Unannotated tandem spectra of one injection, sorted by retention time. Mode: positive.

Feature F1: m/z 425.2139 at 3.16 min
81.0700  154
93.0697  144
95.0854  167
99.0440  187
107.0855  188
125.0961  230
135.0803  144
149.0963  146
153.0909  159
425.2098  999

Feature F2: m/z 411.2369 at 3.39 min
71.0494  485
81.0699  636
93.0698  624
95.0855  591
99.0440  815
107.0854  584
121.1011  639
123.0802  585
125.0961  879
411.2344  999

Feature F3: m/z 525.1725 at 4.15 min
81.0699  575
93.0699  625
95.0856  800
99.0440  566
107.0854  999
109.1012  831
123.0801  519
125.0962  731
127.1118  634
153.0910  479

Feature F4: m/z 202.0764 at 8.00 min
59.0609  46
90.9760  46
121.0766  43
146.0492  40
160.0865  69
161.0691  40
161.1073  48
202.0775  999

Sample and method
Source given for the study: environmental samples
Acquired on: Q Exactive
Preparation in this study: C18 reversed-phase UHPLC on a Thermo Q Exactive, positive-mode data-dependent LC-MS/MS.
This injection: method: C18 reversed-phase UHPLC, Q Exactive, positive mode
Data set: EMP 500 Metabolomics
Tags: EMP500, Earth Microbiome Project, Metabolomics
